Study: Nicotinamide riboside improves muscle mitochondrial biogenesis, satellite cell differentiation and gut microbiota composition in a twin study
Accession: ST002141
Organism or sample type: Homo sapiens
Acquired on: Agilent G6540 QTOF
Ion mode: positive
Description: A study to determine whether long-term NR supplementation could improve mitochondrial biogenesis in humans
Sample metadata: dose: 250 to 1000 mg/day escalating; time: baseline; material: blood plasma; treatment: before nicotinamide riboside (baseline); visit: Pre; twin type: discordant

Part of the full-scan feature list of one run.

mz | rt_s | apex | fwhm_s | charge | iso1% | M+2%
422.344 | 715 | 4.7e2 | 6 | - | - | -
466.369 | 715 | 4.6e2 | 8 | - | - | -
211.168 | 715 | 4.4e2 | 7 | - | - | -
256.175 | 715 | 4.6e2 | 13 | - | - | -
125.070 | 715 | 4.4e2 | 15 | - | - | -
169.134 | 715 | 4.1e2 | 6 | - | - | -
216.160 | 715 | 4.0e2 | 7 | - | - | -
227.175 | 716 | 2.0e3 | 6 | - | - | -
279.161 | 716 | 6.1e2 | 10 | - | - | -
542.432 | 716 | 5.3e2 | 9 | - | - | -
311.185 | 716 | 4.4e2 | 6 | - | - | -
216.196 | 717 | 6.3e2 | 7 | - | - | -
392.291 | 717 | 4.4e2 | 6 | - | - | -
251.155 | 717 | 7.1e2 | 9 | - | - | -
347.315 | 717 | 6.7e2 | 45 | - | - | -
528.424 | 717 | 6.6e2 | 7 | - | - | -
155.118 | 717 | 5.6e2 | 7 | - | - | -
312.158 | 717 | 5.4e2 | 2 | - | - | -
121.088 | 717 | 4.9e2 | 10 | - | - | -
211.141 | 717 | 4.8e2 | 13 | - | - | -
200.166 | 717 | 4.0e2 | 7 | - | - | -
228.231 | 718 | 6.9e2 | 6 | - | - | -
182.986 | 718 | 6.2e2 | 4 | - | - | -
178.125 | 718 | 5.8e2 | 4 | - | - | -
746.562 | 718 | 4.8e2 | 70 | - | - | -
142.095 | 718 | 4.3e2 | 3 | - | - | -
340.284 | 718 | 4.0e2 | 3 | - | - | -
484.395 | 719 | 5.1e2 | 8 | - | - | -
138.103 | 719 | 4.8e2 | 15 | - | - | -
406.202 | 719 | 4.0e2 | 7 | - | - | -
144.137 | 719 | 6.0e2 | 23 | - | - | -
325.199 | 719 | 5.3e2 | 4 | - | - | -
227.169 | 720 | 1.6e3 | 5 | - | - | -
237.233 | 720 | 1.0e3 | 10 | - | - | -
383.400 | 720 | 4.4e2 | 9 | - | - | -
149.023 | 720 | 6.9e2 | 4 | - | - | -
496.342 | 720 | 4.7e2 | 24 | - | - | -
163.129 | 720 | 3.9e2 | 8 | - | - | -
257.222 | 721 | 8.8e2 | 18 | - | - | -
454.375 | 721 | 6.8e2 | 4 | - | - | -
365.346 | 722 | 7.8e2 | 31 | - | - | -
334.311 | 722 | 6.2e2 | 7 | - | - | -
202.179 | 722 | 5.2e2 | 3 | - | - | -
255.207 | 722 | 4.3e2 | 6 | - | - | -
305.270 | 722 | 4.2e2 | 7 | - | - | -
356.317 | 722 | 4.9e2 | 10 | - | - | -
341.134 | 722 | 4.7e2 | 7 | - | - | -
437.373 | 722 | 4.2e2 | 6 | - | - | -
169.085 | 722 | 4.0e2 | 4 | - | - | -
256.227 | 722 | 4.0e2 | 26 | - | - | -
172.097 | 723 | 5.7e2 | 8 | - | - | -
169.134 | 723 | 4.7e2 | 6 | - | - | -
182.963 | 723 | 4.5e2 | 6 | - | - | -
124.039 | 724 | 6.7e2 | 5 | - | - | -
242.221 | 725 | 7.5e2 | 16 | - | - | -
392.286 | 725 | 6.0e2 | 6 | - | - | -
126.109 | 725 | 5.2e2 | 9 | - | - | -
256.173 | 725 | 5.1e2 | 10 | - | - | -
89.060 | 725 | 4.6e2 | 6 | - | - | -
224.132 | 725 | 7.4e2 | 8 | - | - | -
440.382 | 725 | 6.8e2 | 10 | - | - | -
484.381 | 725 | 4.6e2 | 4 | - | - | -
294.205 | 725 | 4.4e2 | 5 | - | - | -
453.344 | 725 | 4.0e2 | 5 | - | - | -
323.288 | 726 | 5.7e2 | 5 | - | - | -
199.180 | 726 | 5.6e2 | 17 | - | - | -
366.317 | 726 | 5.2e2 | 6 | - | - | -
133.104 | 726 | 4.6e2 | 5 | - | - | -
396.357 | 726 | 4.3e2 | 7 | - | - | -
252.123 | 726 | 3.9e2 | 10 | - | - | -
227.174 | 726 | 1.6e3 | 5 | - | - | -
288.252 | 726 | 5.4e2 | 5 | - | - | -
716.551 | 726 | 4.1e2 | 10 | - | - | -
153.102 | 726 | 4.1e2 | 7 | - | - | -
364.141 | 727 | 5.0e2 | 19 | - | - | -
169.090 | 727 | 4.3e2 | 4 | - | - | -
110.060 | 728 | 5.1e2 | 23 | - | - | -
410.342 | 728 | 4.8e2 | 6 | - | - | -
155.118 | 728 | 4.8e2 | 14 | - | - | -
111.055 | 728 | 4.6e2 | 16 | - | - | -
226.122 | 729 | 7.1e2 | 15 | - | - | -
344.228 | 729 | 5.3e2 | 13 | - | - | -
392.289 | 729 | 4.8e2 | 9 | - | - | -
407.337 | 729 | 4.4e2 | 9 | - | - | -
367.376 | 729 | 4.1e2 | 16 | - | - | -
356.080 | 730 | 5.7e2 | 9 | - | - | -
326.302 | 730 | 4.9e2 | 4 | - | - | -
272.259 | 730 | 4.5e2 | 6 | - | - | -
132.065 | 730 | 4.4e2 | 2 | - | - | -
115.086 | 730 | 4.3e2 | 18 | - | - | -
257.224 | 730 | 8.7e2 | 9 | - | - | -
316.321 | 730 | 8.6e2 | 27 | - | - | -
202.180 | 730 | 5.4e2 | 5 | - | - | -
298.249 | 730 | 4.0e2 | 14 | - | - | -
242.222 | 731 | 7.0e2 | 4 | - | - | -
277.199 | 731 | 6.8e2 | 7 | - | - | -
147.056 | 731 | 6.6e2 | 4 | - | - | -
251.184 | 731 | 7.0e2 | 4 | - | - | -
352.320 | 731 | 5.6e2 | 18 | - | - | -
244.263 | 731 | 5.3e2 | 19 | - | - | -
153.101 | 731 | 4.6e2 | 18 | - | - | -
174.126 | 731 | 4.4e2 | 8 | - | - | -
227.174 | 732 | 2.3e3 | 5 | - | - | -
325.201 | 732 | 8.3e2 | 6 | - | - | -
453.346 | 732 | 6.7e2 | 6 | - | - | -
193.156 | 732 | 4.5e2 | 7 | - | - | -
149.070 | 732 | 4.1e2 | 6 | - | - | -
272.188 | 732 | 3.9e2 | 6 | - | - | -
156.112 | 733 | 6.9e2 | 21 | - | - | -
454.377 | 733 | 6.6e2 | 13 | - | - | -
138.101 | 733 | 5.1e2 | 13 | - | - | -
210.162 | 733 | 5.0e2 | 6 | - | - | -
440.357 | 733 | 4.5e2 | 7 | - | - | -
318.026 | 733 | 4.3e2 | 20 | - | - | -
268.226 | 733 | 4.2e2 | 12 | - | - | -
391.343 | 733 | 8.5e2 | 17 | - | - | -
74.096 | 733 | 5.7e2 | 30 | - | - | -
131.081 | 733 | 5.2e2 | 23 | - | - | -
169.132 | 733 | 4.7e2 | 15 | - | - | -
369.347 | 733 | 4.5e2 | 12 | - | - | -
288.255 | 733 | 4.1e2 | 7 | - | - | -
309.297 | 734 | 8.6e2 | 5 | - | - | -
290.283 | 734 | 5.6e2 | 8 | - | - | -
172.100 | 734 | 5.5e2 | 8 | - | - | -
197.128 | 734 | 5.6e2 | 17 | - | - | -
426.369 | 734 | 4.4e2 | 7 | - | - | -
323.288 | 734 | 4.2e2 | 4 | - | - | -
209.164 | 735 | 7.4e2 | 18 | - | - | -
440.386 | 735 | 6.5e2 | 6 | - | - | -
172.133 | 735 | 4.8e2 | 10 | - | - | -
629.501 | 735 | 4.7e2 | 5 | - | - | -
224.174 | 735 | 3.9e2 | 4 | - | - | -
234.097 | 736 | 7.9e2 | 37 | - | - | -
279.160 | 736 | 5.5e2 | 7 | - | - | -
211.143 | 736 | 3.9e2 | 12 | - | - | -
422.348 | 736 | 6.1e2 | 10 | - | - | -
156.138 | 736 | 5.5e2 | 14 | - | - | -
242.223 | 737 | 7.1e2 | 9 | - | - | -
313.329 | 737 | 5.5e2 | 7 | - | - | -
225.196 | 737 | 5.2e2 | 12 | - | - | -
251.152 | 737 | 4.9e2 | 3 | - | - | -
312.159 | 737 | 6.0e2 | 24 | - | - | -
122.080 | 738 | 1.0e3 | 7 | - | - | -
257.225 | 738 | 8.6e2 | 5 | - | - | -
149.023 | 738 | 5.2e2 | 16 | - | - | -
605.384 | 738 | 4.6e2 | 7 | - | - | -
288.251 | 738 | 4.6e2 | 4 | - | - | -
163.132 | 738 | 4.5e2 | 9 | - | - | -
716.551 | 738 | 4.1e2 | 2 | - | - | -
182.134 | 738 | 4.0e2 | 13 | - | - | -
195.185 | 739 | 9.3e2 | 19 | - | - | -
337.324 | 739 | 7.2e2 | 6 | - | - | -
171.147 | 739 | 4.8e2 | 8 | - | - | -
212.164 | 739 | 6.5e2 | 6 | - | - | -
193.160 | 739 | 5.2e2 | 4 | - | - | -
252.208 | 739 | 5.1e2 | 9 | - | - | -
563.466 | 739 | 4.2e2 | 7 | - | - | -
528.437 | 739 | 4.2e2 | 6 | - | - | -
454.371 | 740 | 5.5e2 | 8 | 1 | 49 | -
224.133 | 740 | 5.2e2 | 10 | - | - | -
508.544 | 740 | 4.8e2 | 5 | - | - | -
183.110 | 740 | 4.3e2 | 4 | - | - | -
136.051 | 741 | 9.0e2 | 10 | - | - | -
171.150 | 741 | 8.2e2 | 12 | - | - | -
344.230 | 741 | 4.3e2 | 11 | - | - | -
140.126 | 741 | 3.9e2 | 4 | - | - | -
306.282 | 741 | 5.0e2 | 6 | - | - | -
392.287 | 741 | 4.3e2 | 9 | - | - | -
407.336 | 741 | 4.0e2 | 4 | - | - | -
216.195 | 742 | 6.2e2 | 6 | - | - | -
202.180 | 742 | 4.5e2 | 9 | - | - | -
210.159 | 742 | 4.2e2 | 8 | - | - | -
365.341 | 742 | 7.6e2 | 8 | - | - | -
396.332 | 742 | 5.7e2 | 6 | - | - | -
172.096 | 742 | 5.6e2 | 16 | - | - | -
260.163 | 742 | 4.0e2 | 8 | - | - | -
251.156 | 743 | 5.5e2 | 7 | - | - | -
178.124 | 743 | 4.7e2 | 13 | - | - | -
279.163 | 744 | 4.8e2 | 3 | - | - | -
572.457 | 744 | 4.8e2 | 4 | - | - | -
201.101 | 744 | 3.9e2 | 13 | - | - | -
213.142 | 744 | 9.3e2 | 32 | - | - | -
223.217 | 745 | 4.7e2 | 6 | - | - | -
146.060 | 745 | 4.6e2 | 2 | - | - | -
252.124 | 746 | 5.5e2 | 7 | - | - | -
127.086 | 746 | 4.6e2 | 9 | - | - | -
484.406 | 747 | 7.1e2 | 10 | - | - | -
327.201 | 747 | 5.1e2 | 7 | - | - | -
364.145 | 747 | 5.1e2 | 7 | - | - | -
